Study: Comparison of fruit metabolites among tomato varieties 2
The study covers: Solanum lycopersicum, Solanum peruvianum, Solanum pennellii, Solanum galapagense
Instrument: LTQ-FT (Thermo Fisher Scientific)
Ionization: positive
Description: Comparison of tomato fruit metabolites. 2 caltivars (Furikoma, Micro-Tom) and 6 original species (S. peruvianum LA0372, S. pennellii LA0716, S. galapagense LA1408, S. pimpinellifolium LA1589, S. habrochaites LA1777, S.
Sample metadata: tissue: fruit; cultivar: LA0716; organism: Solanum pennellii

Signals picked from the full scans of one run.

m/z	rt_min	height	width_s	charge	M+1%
487.291	40.39	3.0e4	12	-	-
401.254	40.42	1.3e4	12	-	-
758.572	40.42	1.1e4	43	-	-
1132.744	40.42	1.1e4	24	-	-
668.387	40.46	1.2e5	12	1	28
489.307	40.46	4.6e4	12	-	-
387.238	40.46	3.9e4	12	-	-
471.289	40.46	3.3e4	12	-	-
381.036	40.46	2.8e4	8	-	-
338.342	40.46	2.4e4	32	-	-
376.042	40.49	5.0e4	244	-	-
751.428	40.49	2.3e4	8	-	-
799.570	40.49	1.8e4	76	-	-
810.399	40.52	3.0e4	76	-	-
429.249	40.52	2.4e4	12	-	-
464.286	40.52	1.2e4	14	-	-
249.206	40.59	2.6e4	26	-	-
381.036	40.59	2.6e4	18	-	-
377.042	40.62	8.8e4	18	-	-
443.228	40.62	5.2e4	10	-	-
478.266	40.62	4.5e4	12	-	-
934.649	40.62	2.1e4	106	-	-
755.570	40.65	4.4e4	136	1	49
308.001	40.68	2.5e4	35	-	-
810.436	40.68	1.4e4	41	-	-
742.541	40.68	1.3e4	71	-	-
309.998	40.72	2.4e4	32	-	-
540.939	40.72	1.3e4	45	3	67
327.272	40.72	1.1e4	35	-	-
541.616	40.75	1.5e4	20	-	-
607.266	40.75	1.2e4	48	-	-
506.297	40.79	1.7e4	12	-	-
902.512	40.79	1.5e4	22	-	-
471.260	40.79	1.4e4	14	-	-
705.423	40.79	1.3e4	22	-	-
339.345	40.79	1.2e4	16	-	-
224.186	40.79	1.2e4	26	-	-
867.476	40.82	2.3e4	18	-	-
561.380	40.82	1.4e4	22	-	-
744.556	40.82	1.1e4	22	-	-
522.329	40.85	1.3e4	14	-	-
505.302	40.89	3.8e4	12	1	26
489.307	40.89	3.4e4	12	-	-
487.291	40.89	1.5e4	21	-	-
637.429	40.89	1.2e4	39	-	-
810.884	40.92	1.2e4	20	-	-
266.233	40.95	3.0e4	12	-	-
382.030	40.95	1.9e4	83	-	-
540.604	40.95	1.5e4	47	-	-
338.342	40.98	4.5e4	31	-	-
1120.736	40.98	1.3e4	31	-	-
798.568	41.01	2.6e4	101	-	-
636.425	41.04	3.6e4	36	-	-
1259.641	41.04	2.5e4	15	1	88
689.316	41.04	2.0e4	13	-	-
365.670	41.04	1.8e4	15	-	-
670.334	41.04	1.3e4	8	-	-
977.609	41.08	8.8e4	9	1	58
387.238	41.08	4.2e4	13	-	-
471.289	41.08	4.0e4	21	1	33
1318.747	41.08	2.6e4	9	1	68
480.309	41.08	1.4e4	17	-	-
673.343	41.08	1.2e4	17	-	-
311.221	41.11	3.3e4	7	-	-
1135.596	41.11	1.5e4	9	2	196
338.342	41.14	4.5e4	15	-	-
311.222	41.14	3.9e4	9	-	-
935.560	41.14	3.2e4	9	-	-
1114.644	41.17	4.6e4	11	1	47
359.206	41.17	4.0e4	11	-	-
1009.470	41.17	2.4e4	7	-	-
239.212	41.17	1.4e4	56	-	-
1055.539	41.20	5.1e4	12	1	54
924.559	41.20	2.5e4	9	-	-
359.123	41.20	1.1e4	14	-	-
931.470	41.23	6.5e4	9	1	60
464.286	41.23	5.5e4	12	-	-
915.496	41.23	4.1e4	9	1	58
1033.549	41.23	3.0e4	12	2	71
429.243	41.23	2.1e4	11	-	-
717.220	41.23	1.8e4	14	-	-
824.291	41.23	1.4e4	9	-	-
359.116	41.26	1.6e5	14	1	5
429.249	41.26	1.4e5	14	1	24
235.179	41.26	6.7e4	27	-	-
359.119	41.26	5.3e4	12	1	14
1495.778	41.26	1.6e4	17	-	-
380.037	41.26	1.5e4	300	-	-
485.216	41.26	1.2e4	9	-	-
967.392	41.29	1.2e5	17	1	57
734.146	41.29	2.7e4	16	-	-
736.144	41.29	2.6e4	19	1	48
469.348	41.29	1.1e4	84	-	-
381.036	41.31	2.7e4	65	-	-
967.363	41.31	1.5e4	19	-	-
377.043	41.34	7.4e4	14	-	-
447.260	41.34	1.5e4	12	-	-
236.184	41.37	8.6e4	44	-	-
338.342	41.40	6.1e4	62	-	-
818.916	41.40	1.3e4	79	-	-
768.557	41.40	1.2e4	19	-	-
309.998	41.43	2.2e4	34	-	-
253.086	41.43	1.2e4	27	-	-
236.184	41.48	8.5e4	14	-	-
373.186	41.48	2.7e4	10	-	-
478.266	41.54	4.9e4	21	-	-
142.098	41.54	1.5e4	28	-	-
471.303	41.54	1.3e4	11	-	-
471.296	41.57	1.8e5	13	1	23
668.388	41.57	1.5e5	15	1	34
359.115	41.57	6.1e4	5	-	-
977.610	41.57	3.9e4	9	1	59
1135.599	41.57	1.2e4	7	2	137
377.042	41.60	9.8e4	43	-	-
471.289	41.60	3.0e4	11	-	-
387.238	41.60	2.7e4	9	-	-
1114.644	41.60	2.5e4	7	-	-
935.561	41.60	2.3e4	17	-	-
1259.643	41.60	2.0e4	9	1	96
719.440	41.60	1.8e4	9	-	-
359.207	41.60	1.5e4	13	-	-
756.558	41.60	1.4e4	41	-	-
689.317	41.60	1.3e4	9	-	-
1132.745	41.60	1.2e4	15	-	-
545.946	41.60	1.1e4	7	-	-
378.039	41.67	5.1e4	53	1	17
924.524	41.67	2.8e4	17	-	-
309.998	41.67	1.7e4	13	-	-
142.098	41.67	1.5e4	38	-	-
1069.516	41.67	1.4e4	17	-	-
239.212	41.67	1.1e4	88	-	-
443.229	41.70	7.4e4	10	-	-
443.265	41.73	3.5e4	10	-	-
266.233	41.76	2.9e4	47	-	-
308.001	41.76	2.1e4	16	-	-
415.270	41.76	1.5e4	8	-	-
540.604	41.76	1.3e4	27	-	-
1495.785	41.76	1.1e4	14	-	-
359.207	41.79	2.5e4	18	-	-
381.036	41.83	3.1e4	8	-	-
249.206	41.83	2.8e4	67	-	-
464.287	41.86	7.9e4	12	1	21
931.472	41.86	7.7e4	10	1	38
915.497	41.86	6.8e4	12	1	45
1055.540	41.86	5.4e4	12	1	55
359.207	41.86	3.8e4	8	-	-
924.560	41.86	3.5e4	14	1	39
1033.548	41.86	2.0e4	20	2	125
464.279	41.86	1.4e4	10	-	-
339.346	41.86	1.4e4	34	-	-
236.184	41.93	8.7e4	48	-	-
309.998	41.93	2.3e4	16	-	-
485.312	41.97	1.7e4	14	-	-
756.573	41.97	1.2e4	22	-	-
682.404	42.00	1.2e4	18	-	-
607.266	42.03	1.3e4	36	-	-
142.098	42.03	1.1e4	51	-	-
443.264	42.06	9.4e4	12	1	21
478.302	42.06	3.8e4	12	-	-
772.588	42.06	3.7e4	309	-	-
1069.550	42.06	2.9e4	8	-	-
443.258	42.06	1.5e4	10	-	-
461.275	42.06	1.4e4	8	-	-
309.998	42.10	2.1e4	10	-	-
327.272	42.10	1.1e4	26	-	-
540.604	42.13	1.6e4	58	-	-
492.281	42.16	7.3e4	12	1	19
457.244	42.16	6.4e4	14	1	26
773.591	42.16	1.7e4	211	-	-
513.211	42.16	1.7e4	8	-	-
457.238	42.16	1.3e4	10	-	-
492.274	42.16	1.2e4	12	-	-
877.610	42.20	1.9e4	40	-	-
673.482	42.20	1.9e4	104	-	-
1083.532	42.20	1.5e4	12	-	-
497.236	42.20	1.0e4	8	-	-
249.206	42.23	2.7e4	14	-	-
309.998	42.23	2.2e4	8	-	-
308.001	42.23	2.1e4	26	-	-
382.030	42.23	2.0e4	22	-	-
705.424	42.23	1.6e4	12	-	-
760.588	42.23	1.5e4	56	-	-
311.222	42.26	2.7e4	10	-	-
539.617	42.26	1.4e4	24	-	-
1495.774	42.26	1.1e4	26	-	-
429.249	42.29	9.9e4	12	1	21
910.542	42.29	8.2e4	10	1	46
876.608	42.29	4.1e4	38	-	-
464.286	42.29	3.0e4	12	-	-
1056.542	42.29	1.9e4	8	-	-
609.292	42.33	3.7e4	239	1	33
1033.549	42.33	1.2e4	8	2	108
382.030	42.40	1.7e4	19	-	-
266.233	42.43	2.9e4	32	-	-
315.087	42.43	1.5e4	31	-	-
540.939	42.43	1.3e4	72	-	-
1118.689	42.43	1.1e4	29	-	-
835.537	42.47	2.1e4	105	-	-
470.358	42.47	1.5e4	27	-	-
541.283	42.50	3.2e4	44	3	49
